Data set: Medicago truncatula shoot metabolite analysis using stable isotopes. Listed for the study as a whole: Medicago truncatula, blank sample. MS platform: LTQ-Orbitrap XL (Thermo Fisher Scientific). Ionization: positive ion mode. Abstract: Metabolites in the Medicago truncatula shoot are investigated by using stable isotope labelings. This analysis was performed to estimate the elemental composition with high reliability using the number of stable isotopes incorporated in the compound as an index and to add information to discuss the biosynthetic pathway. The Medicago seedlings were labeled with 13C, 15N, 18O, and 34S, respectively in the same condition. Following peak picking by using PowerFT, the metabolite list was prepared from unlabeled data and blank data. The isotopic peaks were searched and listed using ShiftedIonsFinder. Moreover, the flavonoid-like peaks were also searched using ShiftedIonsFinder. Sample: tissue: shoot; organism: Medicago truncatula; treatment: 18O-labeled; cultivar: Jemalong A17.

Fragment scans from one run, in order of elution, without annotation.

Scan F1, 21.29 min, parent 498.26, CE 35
[169.17, 5]
[211.17, 10]
[212.25, 11]
[213.17, 100]
[231.04, 4]
[232.62, 6]
[233.27, 12]
[425.07, 4]
[443.13, 7]
[445.19, 7]
[453.33, 4]
[455.43, 19]
[460.27, 5]
[461.15, 20]
[462.27, 5]
[463.17, 16]
[480.21, 13]
[481.18, 38]

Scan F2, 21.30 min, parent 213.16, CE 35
[84.99, 5]
[107.12, 3]
[109.17, 6]
[123.10, 3]
[133.13, 4]
[149.18, 3]
[153.11, 81]
[169.18, 100]

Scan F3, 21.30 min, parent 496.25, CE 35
[201.73, 23]
[203.53, 20]
[334.48, 40]
[339.51, 20]
[355.14, 24]
[392.20, 25]
[422.63, 33]
[437.51, 22]
[439.07, 36]
[443.30, 36]
[446.93, 19]
[452.53, 37]
[453.62, 100]
[460.41, 51]
[468.26, 39]
[476.59, 24]
[478.51, 63]
[486.09, 37]

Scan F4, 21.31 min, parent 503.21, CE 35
[291.25, 11]
[417.39, 13]
[441.23, 3]
[458.45, 12]
[459.33, 100]
[483.22, 5]

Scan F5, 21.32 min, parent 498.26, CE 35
[169.17, 5]
[211.17, 10]
[212.32, 11]
[213.19, 100]
[231.10, 4]
[232.38, 4]
[233.25, 14]
[443.18, 7]
[445.33, 7]
[453.28, 4]
[455.32, 27]
[460.34, 4]
[461.18, 18]
[462.31, 5]
[463.15, 13]
[479.51, 4]
[480.24, 8]
[480.99, 33]

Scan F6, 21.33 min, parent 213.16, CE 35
[84.94, 4]
[109.06, 7]
[123.13, 3]
[133.16, 4]
[149.22, 4]
[153.05, 89]
[169.10, 100]
[173.15, 3]
[193.10, 3]

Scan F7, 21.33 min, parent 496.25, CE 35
[279.47, 22]
[304.87, 15]
[316.45, 20]
[325.38, 15]
[347.48, 20]
[374.22, 16]
[422.70, 15]
[435.56, 13]
[436.36, 45]
[452.61, 60]
[453.42, 75]
[460.30, 16]
[464.92, 13]
[476.35, 29]
[477.33, 32]
[478.39, 100]
[479.39, 31]
[485.81, 21]

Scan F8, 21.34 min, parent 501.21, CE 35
[291.24, 6]
[397.34, 6]
[415.37, 9]
[439.41, 3]
[456.22, 5]
[457.33, 100]

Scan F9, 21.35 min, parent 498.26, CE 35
[153.14, 4]
[169.13, 5]
[211.16, 9]
[212.31, 10]
[213.19, 100]
[231.06, 3]
[233.03, 18]
[443.06, 4]
[445.31, 3]
[453.30, 4]
[455.42, 24]
[461.11, 12]
[463.03, 12]
[480.21, 8]
[481.14, 26]

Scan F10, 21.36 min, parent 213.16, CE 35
[85.00, 4]
[109.07, 6]
[123.13, 3]
[133.15, 4]
[149.11, 3]
[153.07, 85]
[169.12, 100]
[173.17, 4]
[193.24, 3]

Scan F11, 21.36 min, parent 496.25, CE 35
[172.93, 9]
[221.28, 7]
[291.22, 8]
[298.39, 8]
[316.40, 13]
[333.93, 16]
[334.98, 6]
[371.28, 9]
[380.50, 12]
[431.36, 7]
[436.11, 14]
[452.52, 19]
[453.34, 19]
[464.17, 9]
[476.37, 7]
[478.22, 100]
[479.12, 6]
[486.83, 6]

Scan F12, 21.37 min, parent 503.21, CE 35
[291.23, 7]
[399.32, 9]
[417.27, 10]
[458.63, 21]
[459.34, 100]
[483.26, 4]

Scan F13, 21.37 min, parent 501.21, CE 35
[291.19, 5]
[397.38, 8]
[415.39, 7]
[457.28, 100]

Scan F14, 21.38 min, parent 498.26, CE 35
[153.12, 3]
[169.31, 5]
[193.16, 3]
[211.13, 10]
[212.35, 11]
[213.23, 100]
[231.09, 4]
[233.24, 14]
[443.24, 4]
[445.24, 4]
[453.34, 5]
[455.31, 25]
[461.06, 11]
[463.09, 8]
[478.48, 3]
[480.16, 8]
[481.16, 19]

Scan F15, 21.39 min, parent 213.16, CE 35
[85.10, 5]
[109.11, 6]
[123.07, 3]
[133.10, 4]
[149.23, 3]
[153.11, 88]
[169.15, 100]
[173.22, 4]
[193.05, 3]

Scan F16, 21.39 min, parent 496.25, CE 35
[211.14, 31]
[213.33, 11]
[231.17, 8]
[298.17, 9]
[316.35, 12]
[334.28, 15]
[415.28, 9]
[434.21, 9]
[443.28, 9]
[452.37, 8]
[453.36, 17]
[460.56, 11]
[461.35, 12]
[464.32, 15]
[476.25, 15]
[477.47, 18]
[478.56, 100]
[479.52, 10]

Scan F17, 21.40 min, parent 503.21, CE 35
[291.17, 7]
[399.32, 11]
[417.41, 8]
[457.26, 3]
[458.45, 15]
[459.33, 100]
[483.24, 4]

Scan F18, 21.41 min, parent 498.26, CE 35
[251.28, 4]
[289.16, 5]
[291.30, 5]
[395.31, 6]
[413.19, 8]
[437.41, 5]
[455.32, 100]
[467.33, 3]
[480.65, 4]
[481.32, 10]

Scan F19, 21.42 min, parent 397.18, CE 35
[127.07, 3]
[128.93, 8]
[230.97, 22]
[248.99, 84]
[250.96, 71]
[266.99, 4]
[333.27, 4]
[340.98, 14]
[358.39, 5]
[359.04, 19]
[360.57, 7]
[361.33, 62]
[365.15, 20]
[376.14, 21]
[376.86, 100]
[378.25, 14]
[379.13, 48]

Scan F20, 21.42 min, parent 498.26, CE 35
[213.25, 100]
[232.93, 18]
[289.13, 6]
[383.32, 8]
[416.51, 10]
[435.12, 9]
[443.36, 7]
[453.41, 27]
[454.40, 19]
[455.51, 6]
[461.10, 17]
[463.07, 23]
[466.22, 16]
[478.35, 14]
[479.32, 11]
[480.28, 35]
[481.12, 47]
[487.81, 8]

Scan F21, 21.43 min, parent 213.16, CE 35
[84.98, 5]
[109.04, 6]
[123.15, 3]
[127.06, 6]
[149.14, 4]
[153.09, 87]
[169.12, 100]
[173.29, 3]
[193.16, 4]
[195.05, 3]

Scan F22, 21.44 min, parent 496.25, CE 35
[211.27, 39]
[213.13, 13]
[231.23, 18]
[335.11, 23]
[415.17, 23]
[433.24, 14]
[436.35, 13]
[452.19, 11]
[453.30, 16]
[461.07, 22]
[464.25, 25]
[475.51, 10]
[476.27, 12]
[477.50, 18]
[478.37, 100]
[479.34, 26]
[480.37, 17]
[487.00, 20]

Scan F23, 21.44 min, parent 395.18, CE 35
[231.03, 24]
[249.02, 90]
[250.99, 24]
[261.19, 11]
[331.11, 9]
[339.09, 9]
[341.18, 13]
[349.22, 17]
[351.17, 12]
[362.41, 8]
[363.20, 81]
[373.74, 10]
[374.41, 9]
[375.02, 71]
[376.30, 17]
[377.17, 100]
[378.43, 11]
[386.17, 9]

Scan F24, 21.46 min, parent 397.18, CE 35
[127.03, 3]
[128.95, 8]
[231.02, 22]
[248.97, 80]
[250.95, 70]
[267.03, 4]
[333.19, 3]
[341.16, 10]
[358.46, 4]
[359.10, 19]
[361.17, 54]
[365.07, 25]
[376.04, 19]
[376.86, 100]
[378.26, 11]
[379.11, 41]

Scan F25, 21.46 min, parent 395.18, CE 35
[127.09, 8]
[231.15, 14]
[249.04, 76]
[251.08, 17]
[261.13, 10]
[263.08, 7]
[309.33, 6]
[331.24, 9]
[333.26, 8]
[349.24, 14]
[351.20, 10]
[358.93, 16]
[363.17, 68]
[374.75, 64]
[376.16, 15]
[376.97, 100]
[378.03, 7]
[386.46, 8]

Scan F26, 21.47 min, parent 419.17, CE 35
[227.12, 8]
[245.06, 16]
[289.08, 89]
[291.21, 3]
[333.32, 5]
[374.41, 7]
[375.29, 100]

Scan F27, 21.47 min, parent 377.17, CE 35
[109.09, 14]
[127.06, 15]
[129.09, 24]
[213.19, 46]
[217.23, 13]
[231.07, 23]
[237.23, 33]
[245.30, 15]
[249.13, 24]
[255.18, 15]
[273.19, 12]
[315.21, 25]
[323.34, 13]
[331.06, 14]
[341.26, 48]
[357.15, 81]
[358.33, 21]
[359.17, 100]

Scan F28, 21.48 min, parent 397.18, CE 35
[309.61, 11]
[311.56, 11]
[335.19, 11]
[336.39, 12]
[341.95, 15]
[354.07, 13]
[362.26, 88]
[365.37, 14]
[366.11, 100]
[374.37, 13]
[377.63, 11]
[378.30, 43]
[379.66, 55]
[380.31, 83]
[381.27, 19]
[382.13, 19]
[388.78, 17]
[389.44, 16]

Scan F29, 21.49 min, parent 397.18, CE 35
[127.10, 5]
[129.04, 5]
[230.94, 24]
[248.95, 80]
[250.16, 9]
[251.05, 65]
[268.59, 4]
[333.38, 4]
[341.19, 10]
[358.40, 4]
[359.02, 22]
[361.29, 43]
[365.14, 34]
[376.12, 23]
[376.91, 100]
[378.18, 10]
[379.09, 40]

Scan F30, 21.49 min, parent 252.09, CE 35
[85.97, 7]
[104.00, 63]
[131.14, 3]
[192.12, 5]
[234.06, 100]

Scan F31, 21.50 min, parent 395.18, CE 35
[231.07, 22]
[249.06, 79]
[251.12, 22]
[263.21, 14]
[309.35, 15]
[333.14, 8]
[349.27, 18]
[351.35, 18]
[357.22, 12]
[359.12, 10]
[363.22, 92]
[373.84, 12]
[374.70, 51]
[375.34, 30]
[376.19, 11]
[377.15, 100]
[378.49, 11]
[385.38, 10]

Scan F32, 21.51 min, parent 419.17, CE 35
[227.14, 7]
[245.11, 16]
[289.12, 91]
[291.19, 4]
[333.33, 6]
[375.28, 100]
[387.33, 3]

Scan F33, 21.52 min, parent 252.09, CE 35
[85.90, 7]
[103.97, 70]
[131.03, 3]
[192.07, 7]
[234.04, 100]
[235.15, 11]

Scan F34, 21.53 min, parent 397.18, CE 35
[127.11, 4]
[129.00, 6]
[230.94, 20]
[248.98, 55]
[251.04, 39]
[310.33, 8]
[311.15, 9]
[333.35, 9]
[341.16, 7]
[351.23, 6]
[358.98, 16]
[361.15, 51]
[365.17, 100]
[376.33, 27]
[376.93, 61]
[378.29, 14]
[379.19, 52]
[387.57, 5]

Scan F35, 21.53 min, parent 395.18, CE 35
[231.13, 13]
[249.04, 37]
[251.09, 16]
[309.19, 11]
[331.32, 13]
[348.00, 15]
[349.26, 21]
[351.25, 12]
[359.30, 13]
[362.57, 15]
[363.28, 83]
[374.54, 32]
[375.18, 23]
[376.33, 29]
[377.19, 100]
[378.17, 17]
[385.59, 17]
[386.76, 19]

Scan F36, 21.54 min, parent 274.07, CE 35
[230.09, 100]

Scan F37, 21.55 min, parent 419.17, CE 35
[227.10, 6]
[245.04, 13]
[289.05, 67]
[291.22, 4]
[333.33, 8]
[357.26, 3]
[373.17, 3]
[375.27, 100]
[387.26, 6]
[401.16, 7]

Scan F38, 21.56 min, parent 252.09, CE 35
[86.04, 9]
[103.98, 68]
[130.93, 4]
[134.09, 4]
[192.11, 6]
[234.09, 100]
[235.19, 8]

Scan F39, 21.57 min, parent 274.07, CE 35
[196.17, 3]
[230.13, 100]

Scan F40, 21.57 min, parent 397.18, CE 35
[231.23, 11]
[249.06, 26]
[251.01, 26]
[302.98, 10]
[311.10, 37]
[333.24, 23]
[340.92, 9]
[351.31, 17]
[353.20, 8]
[355.35, 8]
[361.25, 31]
[365.18, 100]
[376.85, 65]
[378.41, 18]
[379.21, 61]
[380.19, 8]
[387.06, 7]
[387.94, 9]

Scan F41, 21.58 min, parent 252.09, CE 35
[85.94, 4]
[103.94, 33]
[105.01, 12]
[134.00, 6]
[135.10, 4]
[193.18, 5]
[235.12, 100]

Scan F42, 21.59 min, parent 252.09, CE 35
[85.94, 7]
[104.03, 58]
[134.04, 16]
[192.12, 5]
[234.04, 100]
[235.05, 9]

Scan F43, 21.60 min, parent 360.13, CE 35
[105.00, 18]
[108.11, 4]
[126.99, 49]
[144.99, 13]
[161.07, 42]
[185.17, 18]
[189.09, 100]
[203.12, 56]
[212.15, 5]
[230.26, 21]
[230.98, 73]
[248.09, 54]
[249.00, 28]
[266.08, 56]
[289.04, 64]
[307.04, 61]
[324.90, 52]
[342.28, 5]

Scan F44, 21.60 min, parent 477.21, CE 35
[209.17, 87]
[211.18, 25]
[229.08, 35]
[315.29, 10]
[391.31, 10]
[412.70, 10]
[414.06, 10]
[417.35, 10]
[433.12, 73]
[439.14, 14]
[441.17, 14]
[445.15, 11]
[455.65, 11]
[456.70, 28]
[457.36, 31]
[458.54, 21]
[459.22, 100]
[468.19, 21]

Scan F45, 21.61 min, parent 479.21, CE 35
[151.32, 8]
[191.13, 8]
[211.17, 75]
[213.22, 9]
[231.11, 57]
[317.27, 13]
[393.25, 12]
[433.26, 13]
[434.22, 9]
[435.37, 100]
[440.39, 10]
[441.27, 10]
[443.16, 20]
[447.33, 10]
[458.47, 21]
[459.19, 46]
[460.51, 28]
[461.13, 98]

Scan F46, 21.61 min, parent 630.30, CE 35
[193.20, 42]
[213.16, 55]
[345.02, 33]
[425.13, 29]
[443.08, 58]
[445.10, 15]
[460.36, 20]
[461.01, 100]
[463.04, 28]
[481.18, 22]
[585.28, 24]
[586.36, 25]
[593.03, 28]
[597.51, 19]
[609.78, 16]
[610.40, 51]
[611.59, 13]
[612.28, 24]

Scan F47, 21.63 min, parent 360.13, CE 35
[105.09, 18]
[127.02, 51]
[145.02, 13]
[161.09, 45]
[185.12, 17]
[189.08, 100]
[203.17, 52]
[230.40, 34]
[231.13, 72]
[248.07, 67]
[249.01, 28]
[266.09, 56]
[289.07, 69]
[306.97, 70]
[324.39, 6]
[325.04, 48]
[341.17, 5]
[342.25, 16]

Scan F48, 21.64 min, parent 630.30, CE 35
[193.16, 40]
[213.19, 74]
[327.16, 30]
[345.12, 47]
[380.80, 21]
[425.41, 50]
[443.23, 55]
[460.54, 53]
[461.23, 100]
[463.09, 43]
[480.79, 31]
[501.13, 23]
[585.38, 38]
[586.56, 46]
[592.68, 25]
[598.20, 24]
[610.41, 63]
[612.09, 41]

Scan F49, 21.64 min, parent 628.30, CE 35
[193.12, 38]
[211.09, 27]
[213.11, 42]
[231.09, 24]
[345.15, 59]
[380.71, 28]
[423.08, 35]
[425.24, 22]
[441.03, 49]
[443.14, 65]
[459.00, 63]
[461.03, 100]
[478.80, 31]
[583.88, 26]
[584.68, 28]
[596.27, 22]
[608.32, 51]
[610.10, 60]

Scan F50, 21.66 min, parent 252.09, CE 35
[88.02, 5]
[103.98, 5]
[116.01, 5]
[134.05, 93]
[135.04, 4]
[206.07, 3]
[234.09, 100]
[235.10, 12]

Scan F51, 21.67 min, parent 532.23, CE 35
[500.22, 100]

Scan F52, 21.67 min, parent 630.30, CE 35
[193.21, 49]
[213.18, 67]
[233.16, 22]
[327.00, 26]
[345.10, 39]
[379.04, 22]
[380.84, 31]
[425.34, 29]
[441.05, 22]
[443.11, 96]
[461.07, 100]
[463.03, 23]
[468.46, 31]
[480.87, 26]
[586.36, 51]
[593.16, 29]
[610.31, 52]
[612.41, 45]

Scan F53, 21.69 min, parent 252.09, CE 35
[134.08, 45]
[135.03, 25]
[207.12, 3]
[235.07, 100]

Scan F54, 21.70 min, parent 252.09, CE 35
[88.03, 4]
[116.01, 4]
[134.05, 100]
[135.07, 5]
[206.05, 3]
[234.11, 100]
[235.09, 13]

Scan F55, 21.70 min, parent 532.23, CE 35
[500.16, 100]

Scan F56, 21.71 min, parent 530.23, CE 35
[498.21, 100]

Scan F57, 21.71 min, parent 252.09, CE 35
[134.05, 46]
[135.03, 26]
[217.22, 3]
[235.06, 100]

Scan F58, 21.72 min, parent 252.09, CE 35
[87.94, 4]
[116.09, 4]
[134.03, 68]
[135.04, 3]
[136.02, 18]
[208.02, 3]
[234.15, 5]
[236.07, 100]

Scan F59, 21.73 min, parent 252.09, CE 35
[88.02, 4]
[116.01, 6]
[134.04, 100]
[135.04, 4]
[206.04, 4]
[234.13, 95]
[235.19, 15]

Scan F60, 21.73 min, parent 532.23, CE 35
[500.20, 100]

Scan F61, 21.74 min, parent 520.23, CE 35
[488.14, 100]
[500.32, 12]

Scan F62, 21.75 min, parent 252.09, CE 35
[134.05, 48]
[135.02, 27]
[207.04, 3]
[235.03, 100]

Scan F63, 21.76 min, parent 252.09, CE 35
[88.06, 4]
[115.99, 5]
[134.03, 100]
[135.08, 4]
[206.06, 3]
[234.11, 97]
[235.13, 13]

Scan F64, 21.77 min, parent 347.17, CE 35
[185.10, 100]
[298.65, 5]
[303.08, 18]
[304.37, 4]
[317.30, 4]
[327.34, 5]
[328.54, 4]
[329.25, 19]
[330.28, 4]
[331.19, 6]
[336.41, 3]

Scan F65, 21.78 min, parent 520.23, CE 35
[488.17, 100]
[500.31, 11]

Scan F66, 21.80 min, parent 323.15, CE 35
[184.01, 100]
[304.77, 42]

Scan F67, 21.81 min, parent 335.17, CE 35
[261.25, 3]
[286.23, 48]
[293.20, 100]
[303.42, 11]
[304.19, 11]
[318.19, 13]

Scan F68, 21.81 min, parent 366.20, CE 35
[121.11, 15]
[123.04, 7]
[167.23, 12]
[168.53, 4]
[169.17, 17]
[173.20, 5]
[186.88, 100]
[201.05, 8]
[321.16, 6]
[328.46, 5]
[330.52, 7]
[331.20, 36]
[347.41, 6]
[348.18, 6]
[348.89, 24]
[350.02, 41]
[355.97, 4]
[357.04, 3]

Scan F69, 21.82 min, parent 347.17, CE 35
[185.13, 100]
[206.16, 9]
[208.31, 12]
[209.17, 17]
[210.08, 16]
[211.16, 14]
[283.20, 7]
[284.19, 7]
[301.17, 12]
[303.08, 16]
[324.51, 7]
[327.29, 16]
[328.44, 13]
[329.24, 43]
[330.53, 14]
[331.20, 10]
[337.15, 7]
[338.24, 17]

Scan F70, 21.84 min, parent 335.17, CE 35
[261.21, 4]
[286.24, 47]
[293.23, 100]
[303.42, 10]
[304.22, 11]
[318.32, 12]

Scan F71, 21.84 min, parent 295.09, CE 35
[94.00, 6]
[104.03, 4]
[146.04, 5]
[174.16, 32]
[192.18, 4]
[202.02, 15]
[233.20, 13]
[277.01, 100]

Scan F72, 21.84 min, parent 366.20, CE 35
[121.04, 16]
[123.03, 7]
[167.12, 15]
[169.15, 18]
[186.95, 100]
[201.12, 5]
[320.52, 8]
[321.15, 20]
[328.01, 7]
[328.98, 5]
[330.38, 7]
[331.18, 41]
[347.31, 8]
[348.30, 25]
[349.09, 34]
[350.08, 73]
[350.88, 6]
[356.10, 8]

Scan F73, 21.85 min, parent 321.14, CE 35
[182.03, 100]
[301.17, 4]
[301.97, 5]
[302.96, 59]
[304.28, 4]

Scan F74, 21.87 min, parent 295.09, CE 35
[94.09, 6]
[104.04, 4]
[146.03, 5]
[174.06, 33]
[202.04, 14]
[233.14, 13]
[277.08, 100]
